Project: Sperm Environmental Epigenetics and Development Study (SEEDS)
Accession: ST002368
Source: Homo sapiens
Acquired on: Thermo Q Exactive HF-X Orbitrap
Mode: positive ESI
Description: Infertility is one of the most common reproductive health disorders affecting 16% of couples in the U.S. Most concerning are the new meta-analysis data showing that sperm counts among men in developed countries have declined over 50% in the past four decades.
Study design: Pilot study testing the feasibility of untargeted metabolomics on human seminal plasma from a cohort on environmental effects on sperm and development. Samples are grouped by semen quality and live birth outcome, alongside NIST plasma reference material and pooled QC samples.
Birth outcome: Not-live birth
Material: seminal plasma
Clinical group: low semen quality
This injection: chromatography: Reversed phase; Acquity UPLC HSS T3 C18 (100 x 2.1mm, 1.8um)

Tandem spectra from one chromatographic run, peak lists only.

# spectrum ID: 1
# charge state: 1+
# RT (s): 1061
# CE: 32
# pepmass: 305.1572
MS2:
67.9350	10%
201.8658	12%
202.8732	27%
203.8799	9%
218.8680	32%
219.8752	14%
220.8838	48%
234.8995	8%
290.9627	12%
305.1576	100%

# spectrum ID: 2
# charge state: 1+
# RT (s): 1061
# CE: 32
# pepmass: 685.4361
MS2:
91.9371	1%
147.0915	1%
184.0740	1%
361.3548	1%
685.4355	100%

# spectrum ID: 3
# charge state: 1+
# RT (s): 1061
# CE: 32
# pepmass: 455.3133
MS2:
80.9480	4%
191.1384	3%
203.8849	4%
302.7771	4%
455.3179	100%

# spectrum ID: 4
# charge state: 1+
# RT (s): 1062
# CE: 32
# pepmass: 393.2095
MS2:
72.0852	1%
80.9482	2%
102.9855	1%
135.0113	2%
149.0591	2%
176.9191	1%
266.9811	2%
302.7780	2%
349.4120	1%
393.2072	100%

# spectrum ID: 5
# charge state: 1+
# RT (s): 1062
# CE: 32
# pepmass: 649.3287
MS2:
118.1229	8%
252.2681	9%
258.9800	9%
264.2686	100%
265.2711	17%
279.0212	12%
282.2789	13%
284.9576	10%
435.1359	11%
539.3600	13%

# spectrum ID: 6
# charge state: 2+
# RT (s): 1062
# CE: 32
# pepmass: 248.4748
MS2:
147.9910	64%
159.0640	89%
188.0230	100%
189.0096	56%
217.0086	37%
220.4430	43%
227.4527	74%
227.9523	40%
233.1536	40%
234.0310	78%

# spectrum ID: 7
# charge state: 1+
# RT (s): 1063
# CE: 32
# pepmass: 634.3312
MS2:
179.9284	15%
196.9417	16%
197.9410	8%
238.0771	10%
330.1087	9%
347.1183	33%
348.1170	100%
380.1015	7%
420.1381	9%
634.3310	20%

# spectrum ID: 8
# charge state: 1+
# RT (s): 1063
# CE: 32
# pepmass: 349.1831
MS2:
64.9775	2%
139.0154	1%
198.9366	1%
200.8804	4%
216.8727	3%
218.8883	3%
272.9819	8%
302.9478	3%
320.9596	5%
349.1827	100%

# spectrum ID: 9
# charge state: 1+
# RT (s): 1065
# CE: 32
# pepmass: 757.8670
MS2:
184.0742	15%
264.2688	25%
339.2014	15%
340.2057	13%
341.2035	5%
357.2086	13%
399.0992	5%
399.2182	100%
400.2195	11%
411.2193	27%

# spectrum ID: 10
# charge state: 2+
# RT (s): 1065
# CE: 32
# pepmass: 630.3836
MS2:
95.0862	1%
121.1022	1%
236.2371	3%
252.2687	9%
264.2687	100%
282.2791	13%
600.6078	2%
612.6080	6%
712.2276	1%
730.2396	2%

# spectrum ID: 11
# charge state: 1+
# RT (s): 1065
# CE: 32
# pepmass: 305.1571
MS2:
67.9351	13%
201.8656	14%
202.8737	32%
203.8801	10%
218.8684	40%
219.8751	14%
220.8841	51%
234.9008	8%
290.9617	14%
305.1581	100%

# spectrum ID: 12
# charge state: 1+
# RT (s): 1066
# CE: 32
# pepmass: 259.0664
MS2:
167.0187	9%
185.0301	29%
197.0294	15%
201.0250	8%
201.8666	7%
215.0405	100%
218.8689	15%
219.8764	16%
227.0514	9%
245.0510	96%

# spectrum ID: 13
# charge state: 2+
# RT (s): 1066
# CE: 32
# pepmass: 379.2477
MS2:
57.0702	52%
80.9474	49%
85.0284	100%
97.0282	94%
145.0504	49%
177.9671	77%
237.9881	50%
264.2690	76%
347.1718	56%
350.4109	94%

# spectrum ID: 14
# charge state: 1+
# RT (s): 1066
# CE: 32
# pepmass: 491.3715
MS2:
80.9479	5%
82.9457	2%
158.9674	2%
199.9823	2%
252.2691	4%
266.9583	2%
373.8233	2%
491.3734	100%

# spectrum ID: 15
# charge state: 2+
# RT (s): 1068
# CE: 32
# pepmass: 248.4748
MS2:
146.9753	37%
147.9904	39%
159.0658	75%
186.0072	36%
188.0226	70%
189.0058	34%
227.4505	100%
233.1534	32%
234.0296	43%
236.4565	39%

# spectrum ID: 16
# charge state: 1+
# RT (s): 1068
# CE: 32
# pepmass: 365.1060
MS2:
80.9479	8%
90.9768	5%
200.8567	7%
202.8735	28%
218.8681	54%
220.8844	22%
230.8690	6%
318.9198	21%
336.9317	100%
337.9317	6%

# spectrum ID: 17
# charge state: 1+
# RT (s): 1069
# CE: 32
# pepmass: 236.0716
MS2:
83.9299	17%
106.9640	16%
107.9617	100%
108.9594	21%
125.9724	33%
130.9435	16%
174.0062	72%
175.9967	17%
176.0223	40%
207.9682	19%

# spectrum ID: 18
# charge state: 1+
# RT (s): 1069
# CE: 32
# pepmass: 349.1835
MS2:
64.9774	1%
80.9483	1%
139.0149	2%
200.8798	4%
216.8735	4%
218.8874	3%
272.9813	8%
302.9461	6%
320.9615	6%
349.1824	100%

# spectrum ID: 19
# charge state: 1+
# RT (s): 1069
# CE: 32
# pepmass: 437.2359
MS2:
66.0758	1%
80.9480	3%
202.8763	2%
203.8802	2%
311.2773	2%
330.3528	2%
340.8108	2%
392.1436	2%
437.2348	100%

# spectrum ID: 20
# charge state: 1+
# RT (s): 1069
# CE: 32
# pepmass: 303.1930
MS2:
80.9481	40%
200.8777	49%
216.8714	57%
218.8902	91%
232.8934	34%
244.8897	63%
256.8911	32%
257.8427	28%
274.9063	100%
275.8481	44%

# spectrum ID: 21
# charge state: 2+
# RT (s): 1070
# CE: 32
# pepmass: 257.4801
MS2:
80.9479	44%
125.0265	44%
180.9612	96%
194.9786	52%
196.9569	79%
202.8846	55%
210.9713	100%
217.8819	53%
218.8819	34%
224.9910	31%

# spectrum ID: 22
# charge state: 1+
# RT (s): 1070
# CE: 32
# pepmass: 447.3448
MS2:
91.0550	2%
149.0228	3%
165.0925	2%
184.0738	2%
302.7979	1%
361.0272	1%
430.7130	3%
431.2123	1%
431.7141	3%
447.3465	100%

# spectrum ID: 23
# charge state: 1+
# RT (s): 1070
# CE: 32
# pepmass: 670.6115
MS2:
80.9483	2%
196.9140	2%
208.9437	2%
670.6135	100%

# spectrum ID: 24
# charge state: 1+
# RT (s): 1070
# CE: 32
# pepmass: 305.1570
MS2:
67.9350	13%
201.8658	13%
202.8735	33%
203.8795	11%
218.8683	40%
219.8758	14%
220.8841	51%
234.8995	8%
290.9633	14%
305.1581	100%

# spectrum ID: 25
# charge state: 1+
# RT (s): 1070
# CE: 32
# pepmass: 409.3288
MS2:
86.0962	1%
95.0854	1%
180.0468	1%
184.0749	2%
276.9416	1%
326.0269	1%
370.2474	1%
409.3298	100%

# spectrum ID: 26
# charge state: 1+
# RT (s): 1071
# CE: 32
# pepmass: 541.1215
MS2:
302.7745	3%
537.7595	2%
541.1211	100%

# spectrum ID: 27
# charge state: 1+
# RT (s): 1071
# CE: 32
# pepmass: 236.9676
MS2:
71.0492	25%
73.0473	17%
106.9436	47%
108.9596	97%
150.9900	14%
191.0195	23%
207.0677	23%
209.0331	17%
222.9558	18%
223.0641	100%

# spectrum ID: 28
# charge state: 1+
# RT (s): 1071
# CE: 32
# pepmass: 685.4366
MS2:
59.0494	1%
60.0809	2%
86.0966	13%
104.1065	3%
124.9999	8%
184.0736	100%
264.2676	7%
502.4928	2%
626.4697	1%
685.4282	53%

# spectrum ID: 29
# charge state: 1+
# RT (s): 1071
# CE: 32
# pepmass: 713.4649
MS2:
126.5401	80%
147.0940	86%
184.0734	100%

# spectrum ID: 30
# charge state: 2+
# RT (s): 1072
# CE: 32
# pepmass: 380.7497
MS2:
57.0782	11%
62.9080	9%
68.6651	10%
86.0960	16%
91.5606	11%
100.1121	19%
184.0735	100%
259.0032	17%
371.7450	49%
372.2450	21%

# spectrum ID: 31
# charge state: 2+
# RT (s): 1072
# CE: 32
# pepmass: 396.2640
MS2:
86.0965	12%
184.0735	100%
259.0013	9%
293.1519	24%
294.1590	12%
370.7445	18%
371.2455	33%
371.7451	48%
380.7496	10%
496.2469	6%

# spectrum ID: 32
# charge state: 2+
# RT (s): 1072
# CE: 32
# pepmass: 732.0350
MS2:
104.1071	14%
184.0735	100%
264.2684	11%
472.2845	13%
502.4983	8%
520.5095	11%
521.2677	14%
522.2650	19%
523.2628	10%
732.0405	36%

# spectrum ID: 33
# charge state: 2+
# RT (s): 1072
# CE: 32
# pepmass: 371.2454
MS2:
86.0965	15%
184.0736	100%
202.8730	17%
264.2686	10%
293.1504	18%
304.9418	26%
310.9322	12%
311.2951	13%
322.9531	23%
362.2601	16%

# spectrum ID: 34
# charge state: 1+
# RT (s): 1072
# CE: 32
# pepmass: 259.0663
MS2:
167.0197	11%
183.0164	6%
185.0293	28%
197.0316	13%
201.0245	7%
215.0402	95%
218.8695	16%
219.8759	16%
227.0442	7%
245.0508	100%

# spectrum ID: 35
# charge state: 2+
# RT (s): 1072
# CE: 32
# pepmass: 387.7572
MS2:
86.0965	15%
184.0736	100%
259.0027	12%
264.2692	8%
293.1512	18%
294.1562	15%
371.2495	24%
371.7460	39%
372.2456	14%
496.2476	7%

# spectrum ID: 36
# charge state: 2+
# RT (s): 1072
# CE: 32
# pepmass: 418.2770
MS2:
86.0967	8%
184.0737	100%
293.1530	13%
294.1577	15%
370.7421	15%
371.2457	34%
371.7466	40%
372.2455	16%
380.2521	7%
380.7537	9%

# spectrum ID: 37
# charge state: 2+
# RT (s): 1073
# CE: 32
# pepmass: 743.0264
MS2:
104.1071	42%
146.9820	42%
483.2764	29%
521.2659	100%
522.2643	95%
542.4913	91%
666.4840	80%
683.4599	43%
725.5575	90%
743.0201	33%

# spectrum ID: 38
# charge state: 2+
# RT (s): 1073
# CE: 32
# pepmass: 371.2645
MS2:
86.0966	17%
184.0736	100%
202.8732	19%
218.8694	10%
293.1523	18%
304.9416	28%
310.9330	15%
322.9521	34%
362.2594	14%
371.2646	39%

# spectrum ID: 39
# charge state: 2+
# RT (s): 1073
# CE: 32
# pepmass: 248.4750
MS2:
99.0439	28%
147.9911	42%
159.0648	78%
188.0220	100%
220.4451	45%
227.4529	89%
227.9514	34%
233.1564	26%
234.0262	29%
236.4590	42%

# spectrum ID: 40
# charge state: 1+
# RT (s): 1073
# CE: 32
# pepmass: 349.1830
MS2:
139.0174	1%
200.8787	4%
216.8724	4%
218.8905	4%
268.9955	1%
272.9818	5%
284.9306	1%
302.9459	5%
320.9612	7%
349.1826	100%

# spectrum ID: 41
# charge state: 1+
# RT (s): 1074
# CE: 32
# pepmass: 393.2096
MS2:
71.0481	1%
128.8598	1%
149.0582	2%
271.2809	1%
349.4049	2%
393.2068	100%

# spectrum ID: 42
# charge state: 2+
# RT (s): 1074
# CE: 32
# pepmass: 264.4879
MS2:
74.9380	15%
146.9757	20%
220.4436	22%
227.4518	100%
227.9522	33%
234.4598	50%
234.9602	17%
236.4566	45%
236.9558	14%
243.4651	18%

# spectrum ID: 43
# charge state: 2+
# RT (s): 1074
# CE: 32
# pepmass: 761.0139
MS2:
184.0738	100%
439.9179	43%
522.2634	47%
542.4905	51%
598.8906	80%
599.8928	56%
666.4801	51%
725.5604	56%
757.8558	21%
796.4769	46%

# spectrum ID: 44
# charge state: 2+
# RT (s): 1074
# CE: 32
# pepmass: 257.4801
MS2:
125.0263	42%
180.9624	80%
194.9784	45%
196.9572	66%
202.8855	41%
210.9718	100%
217.8823	39%
218.8826	35%
224.9882	31%
242.9960	16%

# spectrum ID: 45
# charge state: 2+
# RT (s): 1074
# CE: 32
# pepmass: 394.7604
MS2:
86.0963	10%
184.0732	22%
256.0033	27%
264.2713	7%
369.2467	10%
369.7461	21%
370.2458	100%
379.2493	8%
386.2585	8%
434.1785	8%

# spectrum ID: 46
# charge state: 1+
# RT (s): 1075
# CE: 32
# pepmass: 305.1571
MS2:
67.9350	11%
201.8655	14%
202.8734	30%
203.8795	11%
218.8681	40%
219.8749	16%
220.8840	54%
234.8996	9%
290.9624	15%
305.1578	100%

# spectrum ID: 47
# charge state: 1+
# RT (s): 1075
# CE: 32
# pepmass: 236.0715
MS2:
51.9403	20%
83.9297	19%
107.9615	100%
108.9589	25%
125.9713	34%
127.9679	17%
130.9435	18%
174.0060	80%
175.9984	23%
176.0231	34%

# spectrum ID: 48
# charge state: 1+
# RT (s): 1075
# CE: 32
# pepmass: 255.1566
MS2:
76.9332	60%
80.9482	64%
87.0807	100%
186.9348	24%
196.9578	40%
212.8822	68%
216.8922	42%
223.0941	27%
230.8916	23%
241.0381	45%

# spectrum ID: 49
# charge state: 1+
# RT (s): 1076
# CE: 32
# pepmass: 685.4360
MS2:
86.0961	2%
184.0739	10%
305.9665	1%
440.9953	1%
685.4346	100%

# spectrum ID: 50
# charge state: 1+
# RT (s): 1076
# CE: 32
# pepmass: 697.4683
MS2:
311.2939	16%
324.9934	11%
407.2766	100%
457.2604	29%
697.4598	33%

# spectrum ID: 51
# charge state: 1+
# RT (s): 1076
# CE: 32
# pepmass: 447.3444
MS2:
80.9479	61%
91.0540	100%
110.1386	35%
149.0232	84%
218.8679	48%
242.2119	35%
302.8086	60%
306.1450	40%
431.7111	49%

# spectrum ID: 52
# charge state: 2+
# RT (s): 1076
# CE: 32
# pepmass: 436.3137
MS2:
80.9481	15%
81.8070	13%
184.0730	100%
256.0079	12%
259.0007	14%
369.8420	13%
417.0525	14%
426.8060	64%
427.3106	33%
427.8064	40%

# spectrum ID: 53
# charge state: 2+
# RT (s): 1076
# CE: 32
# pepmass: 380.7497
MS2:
86.0964	12%
90.9762	12%
100.1120	100%
105.0341	13%
117.7909	10%
184.0741	43%
217.0815	11%
221.1560	15%
235.0274	15%
371.7437	12%

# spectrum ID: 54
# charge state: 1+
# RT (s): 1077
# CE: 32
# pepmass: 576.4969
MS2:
64.0505	3%
64.0591	1%
144.1109	1%
144.1375	1%
576.4969	100%

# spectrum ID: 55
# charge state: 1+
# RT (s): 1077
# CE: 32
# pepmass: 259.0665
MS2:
167.0190	11%
185.0300	28%
197.0300	15%
201.0247	7%
201.8648	8%
215.0400	97%
218.8669	16%
219.8756	18%
227.0498	9%
245.0509	100%

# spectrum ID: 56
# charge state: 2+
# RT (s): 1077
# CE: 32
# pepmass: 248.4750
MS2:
99.0437	39%
146.9747	48%
147.9899	64%
159.0660	87%
188.0234	88%
220.4416	43%
227.4533	100%
233.1546	43%
234.0323	49%
236.4546	66%

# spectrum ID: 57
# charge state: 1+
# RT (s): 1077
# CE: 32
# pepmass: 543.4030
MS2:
60.3736	3%
60.3812	2%
80.9479	1%
270.4682	1%
302.7982	2%
318.4517	1%
543.4014	100%

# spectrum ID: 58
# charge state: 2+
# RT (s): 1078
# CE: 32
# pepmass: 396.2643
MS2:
86.0964	15%
159.1262	16%
184.0732	100%
293.1530	23%
300.1612	10%
311.2091	32%
370.7426	22%
371.2478	28%
371.7439	48%
380.7510	11%

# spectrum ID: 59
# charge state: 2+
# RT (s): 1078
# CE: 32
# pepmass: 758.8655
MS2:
184.0737	100%
439.9149	31%
453.9242	9%
575.4943	15%
596.8938	25%
598.8915	79%
599.8948	21%
600.8864	9%
613.8950	11%
699.4902	9%

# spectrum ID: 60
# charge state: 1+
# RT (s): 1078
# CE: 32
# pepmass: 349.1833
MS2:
80.9475	1%
90.9770	1%
139.0153	2%
200.8814	4%
216.8727	3%
218.8880	4%
272.9813	7%
302.9454	5%
320.9586	7%
349.1827	100%

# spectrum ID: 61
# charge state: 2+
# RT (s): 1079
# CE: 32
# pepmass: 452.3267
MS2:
86.0965	12%
184.0736	100%
258.9998	9%
293.1525	22%
294.1588	15%
426.8061	22%
427.3081	26%
427.8077	53%
436.8132	19%
608.3665	8%

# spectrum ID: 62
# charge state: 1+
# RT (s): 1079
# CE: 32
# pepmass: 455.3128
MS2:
80.9489	4%
83.1038	4%
184.0727	12%
203.8788	7%
251.9145	4%
302.7674	5%
411.8709	5%
455.3170	100%

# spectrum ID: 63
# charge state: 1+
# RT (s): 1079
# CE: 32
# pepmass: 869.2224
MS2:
95.0859	49%
104.1053	40%
184.0746	63%
302.7867	100%
547.4755	48%
584.1909	52%
585.1751	99%

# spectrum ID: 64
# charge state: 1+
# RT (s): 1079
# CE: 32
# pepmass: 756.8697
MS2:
86.0972	15%
124.9993	7%
184.0737	100%
697.5202	6%

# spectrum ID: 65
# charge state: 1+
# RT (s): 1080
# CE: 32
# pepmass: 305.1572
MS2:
67.9352	15%
201.8654	17%
202.8736	45%
203.8796	12%
218.8682	44%
219.8754	13%
220.8839	54%
234.9007	9%
290.9630	18%
305.1582	100%

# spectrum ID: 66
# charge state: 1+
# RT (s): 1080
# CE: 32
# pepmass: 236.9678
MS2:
71.0491	26%
73.0468	14%
106.9438	48%
108.9594	100%
191.0215	22%
205.0064	13%
207.0680	15%
209.0340	15%
222.9566	18%
223.0640	81%

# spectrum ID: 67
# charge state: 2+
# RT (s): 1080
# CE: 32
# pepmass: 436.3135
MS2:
80.9488	17%
86.0965	24%
90.9765	19%
184.0735	100%
256.0053	16%
293.1473	16%
302.7909	18%
426.8087	49%
427.3052	29%
427.8110	43%

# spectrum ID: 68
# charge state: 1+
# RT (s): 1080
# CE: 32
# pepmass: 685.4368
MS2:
86.0973	1%
90.9759	1%
184.0738	3%
325.2603	1%
513.3215	1%
685.4346	100%

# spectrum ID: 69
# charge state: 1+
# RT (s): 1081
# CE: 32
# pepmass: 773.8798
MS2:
100.9413	56%
184.0740	85%
439.9220	100%
598.8887	87%

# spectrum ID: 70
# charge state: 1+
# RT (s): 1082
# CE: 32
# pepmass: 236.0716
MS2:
83.9304	16%
105.0342	16%
107.9618	100%
108.9595	19%
125.9721	40%
130.9438	16%
174.0067	71%
175.9971	20%
176.0227	39%
207.9671	21%

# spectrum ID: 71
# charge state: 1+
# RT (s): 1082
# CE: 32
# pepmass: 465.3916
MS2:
80.9476	3%
154.1339	1%
203.8811	2%
228.1819	1%
405.1217	4%
423.1314	3%
433.3618	2%
465.3911	100%

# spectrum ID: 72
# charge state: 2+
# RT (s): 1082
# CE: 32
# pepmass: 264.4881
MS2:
146.9746	16%
220.4442	23%
227.4515	100%
227.9518	31%
234.4595	43%
234.9588	13%
236.4576	37%
236.9574	13%
243.4649	14%
289.9159	12%

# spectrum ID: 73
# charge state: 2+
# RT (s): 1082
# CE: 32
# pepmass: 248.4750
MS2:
146.9744	38%
147.9903	30%
159.0650	66%
188.0223	70%
220.4431	37%
227.4516	100%
227.9516	39%
233.1521	33%
234.0279	48%
236.4558	44%

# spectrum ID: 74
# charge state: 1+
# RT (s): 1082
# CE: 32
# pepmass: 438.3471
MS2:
80.9478	100%
139.8352	51%
184.0736	70%
203.8824	76%
263.9387	56%
303.8080	73%

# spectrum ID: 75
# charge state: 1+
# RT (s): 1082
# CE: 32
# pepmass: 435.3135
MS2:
73.9698	43%
80.9480	100%
90.9768	43%
184.0738	50%
256.0030	47%
302.8080	77%
426.3112	84%

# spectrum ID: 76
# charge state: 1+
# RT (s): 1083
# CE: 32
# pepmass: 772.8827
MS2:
74.9520	46%
76.2400	50%
79.7156	53%
91.6520	45%
94.0577	50%
184.0738	100%

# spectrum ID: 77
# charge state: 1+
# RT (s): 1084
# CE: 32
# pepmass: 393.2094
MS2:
80.9476	3%
86.0969	1%
135.0593	1%
149.0599	3%
184.0737	3%
266.9822	2%
349.4139	2%
353.1788	2%
384.7512	2%
393.2061	100%

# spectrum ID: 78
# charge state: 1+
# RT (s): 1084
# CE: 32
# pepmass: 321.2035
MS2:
72.9373	18%
188.8785	36%
204.8730	66%
206.8893	84%
218.8919	18%
220.8708	32%
221.8830	21%
222.8828	78%
288.9307	21%
306.9401	100%

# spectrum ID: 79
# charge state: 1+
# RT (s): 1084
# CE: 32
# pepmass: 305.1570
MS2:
67.9350	13%
201.8659	15%
202.8736	37%
203.8800	12%
218.8683	45%
219.8755	16%
220.8841	57%
234.8992	9%
290.9627	17%
305.1581	100%

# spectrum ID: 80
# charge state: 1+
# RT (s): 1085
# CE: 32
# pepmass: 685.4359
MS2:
116.9167	1%
184.0747	2%
302.7848	2%
685.4353	100%

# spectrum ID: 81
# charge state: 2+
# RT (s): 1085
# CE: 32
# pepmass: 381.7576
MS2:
80.9480	23%
100.1117	37%
105.0323	21%
184.0741	100%
218.8709	17%
235.0230	15%
261.6358	22%
371.7444	18%
381.7565	78%
481.8029	16%

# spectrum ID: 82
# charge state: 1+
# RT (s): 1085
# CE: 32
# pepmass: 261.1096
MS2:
51.9403	16%
67.9349	23%
84.9379	15%
102.9485	15%
202.8712	38%
217.0381	47%
218.8697	34%
219.8761	30%
220.8785	100%
247.0503	51%

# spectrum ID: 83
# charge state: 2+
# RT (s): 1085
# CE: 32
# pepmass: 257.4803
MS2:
80.9481	28%
125.0261	35%
180.9618	80%
194.9774	41%
196.9565	72%
202.8850	38%
210.9722	100%
217.8827	37%
218.8836	36%
224.9864	35%

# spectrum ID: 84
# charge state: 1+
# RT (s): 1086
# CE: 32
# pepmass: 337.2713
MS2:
67.9349	17%
201.8645	21%
202.8736	72%
218.8674	100%
219.8734	21%
220.8843	76%
234.9008	16%
242.9061	18%
290.9644	71%
308.9782	64%

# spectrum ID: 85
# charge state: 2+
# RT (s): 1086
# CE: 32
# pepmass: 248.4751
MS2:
146.9747	33%
159.0642	63%
188.0225	90%
189.0077	43%
220.4428	34%
227.4521	100%
227.9520	36%
233.1539	45%
234.0303	34%
236.4584	37%

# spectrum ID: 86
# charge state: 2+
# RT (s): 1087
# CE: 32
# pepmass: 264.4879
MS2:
146.9747	18%
220.4436	25%
227.4514	100%
227.9516	35%
234.4592	45%
234.9592	17%
236.4570	43%
236.9559	15%
243.4650	18%
289.9213	14%

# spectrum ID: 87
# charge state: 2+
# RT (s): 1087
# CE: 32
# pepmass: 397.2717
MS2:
80.9479	15%
86.0965	12%
184.0740	100%
261.6346	17%
302.7932	9%
371.7491	34%
372.2480	14%
380.7566	17%
381.2603	44%
381.7593	81%

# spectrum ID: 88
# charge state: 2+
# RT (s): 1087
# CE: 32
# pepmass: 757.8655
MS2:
124.9994	4%
184.0737	100%
439.9156	9%
594.8967	7%
596.8904	7%
598.8904	24%
599.8889	6%
612.9100	12%
757.8651	20%
916.8423	5%

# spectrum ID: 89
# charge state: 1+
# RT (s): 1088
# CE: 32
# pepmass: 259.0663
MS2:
167.0190	11%
185.0298	30%
197.0295	13%
201.0262	7%
201.8660	8%
215.0405	97%
218.8686	20%
219.8759	17%
227.0461	8%
245.0511	100%

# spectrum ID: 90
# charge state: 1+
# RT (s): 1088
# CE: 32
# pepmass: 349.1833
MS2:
80.9478	2%
113.9656	1%
139.0152	2%
200.8781	5%
216.8711	3%
218.8921	3%
272.9818	8%
302.9447	5%
320.9606	6%
349.1827	100%

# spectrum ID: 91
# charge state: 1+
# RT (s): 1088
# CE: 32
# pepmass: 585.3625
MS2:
61.9540	4%
80.9474	6%
263.1945	6%
295.1717	7%
312.1707	5%
313.1813	100%
345.1530	94%

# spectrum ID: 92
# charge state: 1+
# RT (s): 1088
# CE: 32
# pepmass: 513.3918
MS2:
51.5629	8%
80.9478	18%
106.3488	7%
348.6474	8%
513.3960	100%

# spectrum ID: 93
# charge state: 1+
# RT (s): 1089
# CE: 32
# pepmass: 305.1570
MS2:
67.9350	14%
201.8648	15%
202.8733	36%
203.8803	11%
218.8683	42%
219.8755	16%
220.8840	54%
234.8997	9%
290.9625	17%
305.1579	100%

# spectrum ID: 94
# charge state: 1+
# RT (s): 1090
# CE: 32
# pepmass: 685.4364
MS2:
80.9473	1%
107.8531	1%
184.0731	2%
302.8099	1%
685.4349	100%

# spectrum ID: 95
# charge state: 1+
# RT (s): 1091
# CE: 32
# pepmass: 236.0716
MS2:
83.9301	20%
105.0334	16%
107.9615	100%
108.9586	19%
125.9717	37%
127.9684	16%
174.0063	79%
175.9969	18%
176.0223	34%
207.9671	17%

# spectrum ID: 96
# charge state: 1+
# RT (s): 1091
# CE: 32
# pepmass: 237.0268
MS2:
71.0492	25%
73.0469	16%
106.9439	50%
108.9593	100%
148.9723	15%
191.0199	18%
207.0670	15%
209.0334	16%
222.9544	21%
223.0638	77%

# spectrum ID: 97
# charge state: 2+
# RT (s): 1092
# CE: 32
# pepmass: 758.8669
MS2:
124.9999	5%
184.0734	100%
184.1024	2%
185.0766	1%

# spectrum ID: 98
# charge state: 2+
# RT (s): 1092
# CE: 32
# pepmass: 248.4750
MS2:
146.9753	31%
147.9908	50%
159.0652	75%
188.0212	100%
189.0059	35%
220.4429	45%
227.4543	88%
227.9516	45%
233.1551	31%
234.0308	41%

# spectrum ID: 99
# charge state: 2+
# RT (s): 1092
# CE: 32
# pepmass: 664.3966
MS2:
439.2046	25%
495.2670	44%
496.2662	32%
551.3271	22%
552.3329	24%
608.3984	26%
664.3996	100%
940.6619	20%
1305.7700	68%
1306.7767	37%

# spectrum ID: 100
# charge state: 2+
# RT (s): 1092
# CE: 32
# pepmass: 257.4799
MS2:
125.0264	36%
180.9614	68%
194.9769	34%
196.9576	61%
202.8857	44%
210.9720	100%
217.8808	29%
218.8819	41%
224.9894	28%
227.4535	22%

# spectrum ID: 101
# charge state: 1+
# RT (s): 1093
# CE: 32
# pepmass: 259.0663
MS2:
167.0202	10%
185.0300	30%
197.0291	14%
201.0253	10%
201.8653	9%
215.0401	98%
218.8681	19%
219.8764	18%
227.0521	8%
245.0507	100%

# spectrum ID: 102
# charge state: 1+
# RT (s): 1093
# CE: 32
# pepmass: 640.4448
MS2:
154.0157	40%
182.0118	37%
184.0270	100%
196.0279	57%
198.0442	55%
202.0376	49%
212.0594	44%
214.0370	67%
226.0739	41%
338.2004	54%

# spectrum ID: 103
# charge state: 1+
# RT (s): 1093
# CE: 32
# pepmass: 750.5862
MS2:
184.0707	1%
185.0437	1%
203.0538	1%
570.5198	1%
750.5865	100%

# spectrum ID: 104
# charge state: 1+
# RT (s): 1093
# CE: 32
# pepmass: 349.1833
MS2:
139.0159	1%
199.8710	1%
200.8792	5%
216.8736	5%
218.8917	5%
272.9825	7%
302.9466	5%
320.9590	8%
338.9672	1%
349.1828	100%

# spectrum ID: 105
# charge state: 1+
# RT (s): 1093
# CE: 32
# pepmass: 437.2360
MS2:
80.9474	2%
203.8806	3%
437.2346	100%

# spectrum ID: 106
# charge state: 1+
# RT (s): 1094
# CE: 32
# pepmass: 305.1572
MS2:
67.9350	13%
201.8659	16%
202.8733	35%
203.8803	12%
218.8683	44%
219.8749	15%
220.8840	57%
234.9001	9%
290.9621	15%
305.1577	100%

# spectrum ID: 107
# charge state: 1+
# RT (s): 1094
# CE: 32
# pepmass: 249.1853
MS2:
146.9739	2%
147.9912	2%
161.0968	2%
163.0394	1%
189.0071	3%
209.8781	1%
227.9523	3%
233.1530	9%
241.8620	1%
249.1859	100%

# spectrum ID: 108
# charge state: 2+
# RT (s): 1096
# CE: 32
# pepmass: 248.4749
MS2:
147.9919	32%
159.0653	77%
186.0071	36%
188.0224	80%
220.4438	46%
227.4524	100%
227.9525	40%
233.1529	30%
234.0332	45%
236.4572	58%

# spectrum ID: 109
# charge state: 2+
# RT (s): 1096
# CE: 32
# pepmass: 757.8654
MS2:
124.9999	5%
184.0736	100%
184.1021	2%
405.8751	1%
439.9123	2%
594.8972	3%
598.8937	5%
599.8915	1%
612.9034	4%
757.8683	8%

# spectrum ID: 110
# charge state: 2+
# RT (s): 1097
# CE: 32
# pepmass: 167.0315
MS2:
74.9375	20%
88.9532	58%
91.9404	36%
104.9482	100%
106.9639	98%
116.9599	24%
120.9432	15%
132.9429	15%
134.9586	28%
152.9695	9%

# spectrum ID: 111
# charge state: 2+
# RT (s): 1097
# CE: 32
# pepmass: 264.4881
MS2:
146.9747	20%
220.4443	24%
227.4515	100%
227.9513	35%
234.4594	44%
234.9592	18%
236.4567	42%
236.9566	13%
243.4653	21%
289.9196	16%

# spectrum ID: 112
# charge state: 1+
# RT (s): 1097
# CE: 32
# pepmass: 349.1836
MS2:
80.9483	1%
139.0145	2%
199.8730	1%
200.8787	4%
216.8736	5%
218.8896	5%
272.9832	8%
302.9464	5%
320.9604	7%
349.1828	100%

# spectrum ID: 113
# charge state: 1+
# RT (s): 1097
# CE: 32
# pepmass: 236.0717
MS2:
83.9300	16%
107.9617	100%
108.9587	18%
125.9720	40%
127.9686	18%
130.9428	18%
174.0062	72%
175.9972	18%
176.0226	35%
207.9671	17%

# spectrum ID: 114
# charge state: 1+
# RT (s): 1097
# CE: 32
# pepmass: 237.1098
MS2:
71.0493	24%
73.0470	14%
106.9437	53%
108.9593	100%
148.9733	14%
191.0198	15%
207.0668	15%
209.0323	14%
222.9559	17%
223.0637	76%

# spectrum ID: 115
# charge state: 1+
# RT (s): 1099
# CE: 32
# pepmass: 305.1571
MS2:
67.9350	13%
201.8652	15%
202.8735	37%
203.8799	13%
218.8682	44%
219.8754	17%
220.8840	60%
234.8998	10%
290.9630	16%
305.1582	100%

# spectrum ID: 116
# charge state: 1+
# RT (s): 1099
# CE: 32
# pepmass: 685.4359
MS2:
80.9478	1%
117.0179	1%
184.0734	2%
328.2770	1%
370.4188	1%
685.4352	100%

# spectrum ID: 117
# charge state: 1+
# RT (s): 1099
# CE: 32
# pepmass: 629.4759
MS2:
69.9373	4%
80.9478	4%
113.9521	2%
127.0183	2%
302.8032	2%
331.1853	5%
597.4487	39%
629.4711	100%

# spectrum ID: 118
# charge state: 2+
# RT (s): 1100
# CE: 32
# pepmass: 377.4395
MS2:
278.9421	20%
296.9524	21%
328.3988	21%
340.4062	29%
340.9036	23%
349.4076	100%
349.9092	56%
356.4233	27%
356.9156	15%
358.4164	26%
